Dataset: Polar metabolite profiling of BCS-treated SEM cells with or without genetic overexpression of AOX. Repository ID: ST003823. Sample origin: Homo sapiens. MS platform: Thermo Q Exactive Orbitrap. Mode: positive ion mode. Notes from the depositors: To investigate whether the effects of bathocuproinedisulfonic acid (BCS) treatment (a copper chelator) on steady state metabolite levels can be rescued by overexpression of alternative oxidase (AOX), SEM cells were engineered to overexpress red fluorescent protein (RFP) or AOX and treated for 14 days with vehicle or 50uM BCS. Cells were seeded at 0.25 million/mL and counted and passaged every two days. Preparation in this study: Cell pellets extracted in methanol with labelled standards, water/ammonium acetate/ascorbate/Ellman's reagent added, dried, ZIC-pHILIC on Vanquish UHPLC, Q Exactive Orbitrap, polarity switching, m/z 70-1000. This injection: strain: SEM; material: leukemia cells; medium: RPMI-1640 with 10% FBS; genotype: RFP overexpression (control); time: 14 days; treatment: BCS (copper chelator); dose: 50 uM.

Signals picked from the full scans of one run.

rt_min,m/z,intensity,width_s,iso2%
9.65,130.159,6.1e5,132,-
9.68,136.064,7.6e5,9,-
9.70,399.142,6.6e6,15,4
9.73,339.106,5.5e6,12,2
9.73,206.055,2.6e6,15,-
9.73,124.999,1.3e6,6,-
9.73,159.076,9.8e5,13,-
9.75,184.073,3.1e8,16,1
9.75,147.076,4.0e6,6,-
9.75,156.042,2.5e6,13,-
9.75,414.004,1.9e6,6,-
9.75,132.065,1.6e6,6,-
9.75,116.070,1.2e6,6,-
9.75,176.103,1.1e6,15,-
9.75,258.109,1.0e6,6,-
9.75,133.060,9.0e5,10,-
9.75,249.107,8.0e5,6,-
9.75,98.984,6.0e5,10,-
9.78,367.137,2.5e7,10,2
9.78,139.055,1.2e6,12,-
9.78,427.103,1.0e6,10,-
9.78,185.070,9.9e5,15,-
9.78,134.044,6.6e5,12,-
9.83,262.050,7.3e6,19,3
9.85,688.127,2.7e6,10,12
9.90,505.068,3.6e7,13,8
9.90,508.071,6.6e6,13,7
9.90,321.091,8.8e5,13,-
9.93,166.071,8.6e6,7,-
9.93,118.086,2.2e6,441,-
9.93,527.050,1.0e6,15,11
9.95,173.021,4.8e6,10,-
9.95,98.984,1.4e6,13,-
10.00,477.079,1.8e6,16,4
10.00,195.002,6.6e5,10,-
10.03,189.196,1.1e6,68,-
10.03,250.091,1.1e6,10,-
10.03,173.201,8.3e5,506,-
10.05,114.091,1.0e6,610,-
10.05,120.065,6.6e5,15,-
10.08,166.071,3.2e7,12,1
10.08,320.059,7.1e5,16,-
10.08,489.113,6.9e5,10,-
10.13,428.034,4.5e6,14,3
10.15,74.096,2.2e6,483,-
10.15,296.063,1.7e6,11,-
10.15,210.060,7.4e5,15,-
10.18,608.087,1.3e6,12,6
10.18,204.086,7.3e5,11,-
10.20,293.097,7.6e5,12,-
10.30,231.097,7.3e5,12,-
10.48,142.026,1.1e6,17,-
10.58,263.123,3.8e6,11,1
10.66,203.052,4.7e6,9,1
10.66,244.078,1.3e6,9,-
10.66,148.060,1.1e6,11,-
10.66,223.074,7.2e5,9,-
10.94,231.010,1.6e6,12,-
10.96,365.080,1.4e6,15,-
10.96,210.060,9.9e5,9,-
10.96,226.055,7.5e5,9,-
11.02,212.095,5.3e6,29,5
11.02,737.989,6.3e5,12,20
11.07,508.001,9.3e6,15,3
11.07,529.970,2.4e6,14,15
11.07,570.995,1.1e6,14,17
11.07,405.007,8.7e5,14,-
11.12,136.061,1.4e6,50,-
11.12,291.129,8.1e5,11,-
11.19,177.050,1.2e7,11,1
11.19,134.044,9.9e6,11,1
11.19,159.040,1.7e6,11,-
11.19,706.008,6.3e5,12,17
11.19,88.039,5.8e5,11,-
11.22,199.032,8.5e6,11,1
11.22,375.073,6.8e5,9,-
11.37,305.097,1.5e6,9,-
11.37,327.078,1.2e6,11,-
11.55,242.641,6.5e5,14,-
11.83,164.103,7.1e5,29,-
12.06,484.974,5.9e5,17,-
12.32,243.964,6.3e5,21,5
12.44,306.092,7.4e6,9,2
12.44,328.073,6.4e6,11,2
12.44,263.087,1.6e6,9,-
12.44,633.156,1.1e6,8,6
12.44,344.047,1.1e6,11,5
12.49,133.097,1.6e6,15,-
12.52,116.070,9.3e5,15,-
12.98,523.997,6.6e5,19,4
13.16,101.071,1.3e6,62,1
13.35,100.087,8.1e5,62,-
13.60,155.127,3.9e6,17,-
13.60,137.103,2.0e6,16,-
13.60,130.086,8.1e5,17,-
13.60,147.112,7.3e5,15,-
13.66,322.075,2.0e6,11,2
13.66,344.057,1.2e6,11,2
14.09,175.118,2.7e7,23,-
14.14,185.127,1.7e7,23,-
14.14,184.124,8.0e5,23,-
14.69,146.165,9.3e5,107,-
14.74,88.075,6.5e5,246,-
15.65,146.165,9.6e5,62,-
17.00,146.165,9.3e5,58,-
17.10,118.086,1.5e6,43,-
17.31,165.087,1.5e6,33,-
17.60,128.953,5.0e6,8,-
17.82,128.947,1.6e6,10,-
17.87,685.821,7.1e5,23,-
17.87,550.837,7.0e5,19,-
17.90,632.841,2.3e6,25,-
17.90,665.816,1.2e6,21,-
17.90,769.802,8.1e5,18,-
17.90,448.848,5.8e5,25,-
17.92,526.882,2.5e6,26,-
17.92,716.823,2.0e6,23,-
17.92,128.957,1.6e6,31,-
17.92,718.796,1.1e6,19,-
17.92,561.824,9.0e5,19,-
17.92,802.777,6.5e5,23,-
17.92,466.838,6.5e5,21,-
17.92,234.929,6.1e5,29,-
17.94,552.810,1.4e7,22,4
17.94,208.938,7.9e6,28,-
17.94,314.901,5.8e6,26,-
17.94,636.787,5.8e6,21,3
17.94,614.804,5.0e6,22,-
17.94,592.826,4.8e6,23,4
17.94,698.758,2.1e6,19,17
17.94,738.806,2.1e6,23,-
17.94,804.751,2.1e6,21,-
17.94,548.864,2.0e6,25,-
17.94,822.787,1.7e6,21,-
17.94,742.751,1.7e6,21,-
17.94,844.764,1.5e6,19,-
17.94,605.789,1.1e6,21,-
17.94,950.729,1.1e6,18,-
17.94,634.814,9.2e5,21,-
17.94,749.792,9.0e5,21,-
17.94,581.834,9.0e5,22,-
17.94,687.794,8.9e5,19,-
17.94,656.797,8.7e5,18,-
17.94,612.831,8.5e5,16,-
17.94,932.698,8.4e5,21,-
17.94,780.794,8.1e5,22,-
17.94,645.805,8.1e5,16,-
17.94,833.779,8.0e5,19,-
17.94,864.775,8.0e5,18,-
17.94,771.774,7.9e5,10,-
17.94,910.716,7.0e5,21,-
17.94,740.779,6.7e5,12,-
17.94,811.795,6.3e5,18,-
17.94,594.800,6.3e5,16,-
17.94,917.761,6.2e5,21,-
17.97,128.953,2.7e8,16,1
17.97,234.917,9.1e7,29,1
17.97,274.909,8.3e7,26,1
17.97,340.880,4.7e7,26,2
17.97,380.872,3.2e7,23,2
17.97,446.844,2.4e7,23,-
17.97,486.836,1.5e7,22,3
17.97,318.898,1.3e7,26,3
17.97,424.862,1.1e7,25,3
17.97,402.880,1.0e7,26,3
17.97,530.827,5.8e6,22,-
17.97,570.843,4.8e6,23,-
17.97,464.880,4.6e6,25,-
17.97,676.802,4.0e6,23,-
17.97,654.824,4.0e6,23,6
17.97,698.785,3.6e6,22,-
17.97,720.768,3.0e6,22,5
17.97,906.769,1.7e6,23,-
17.97,760.783,1.6e6,22,-
17.97,358.890,1.6e6,26,-
17.97,212.935,1.5e6,29,-
17.97,954.675,1.2e6,21,-
17.97,541.818,1.2e6,18,-
17.97,990.751,1.1e6,22,-
17.97,678.760,1.0e6,16,-
17.97,884.785,9.1e5,21,-
17.97,848.710,8.9e5,19,-
17.97,800.804,8.9e5,25,-
17.97,968.767,8.6e5,22,-
17.97,791.785,7.9e5,21,-
17.97,499.826,7.9e5,21,-
17.97,583.807,7.8e5,18,-
17.97,875.767,7.8e5,19,-
17.97,667.789,7.1e5,18,-
17.97,870.693,6.8e5,19,-
17.97,866.751,6.7e5,21,-
17.97,694.840,6.6e5,25,-
17.97,727.814,6.6e5,23,-
17.97,731.745,6.4e5,18,-
17.97,539.845,6.4e5,19,-
17.97,948.756,5.8e5,19,-
17.99,168.945,3.2e7,29,-
17.99,658.770,6.0e6,22,-
17.99,592.800,5.4e6,22,-
17.99,420.865,3.2e6,22,-
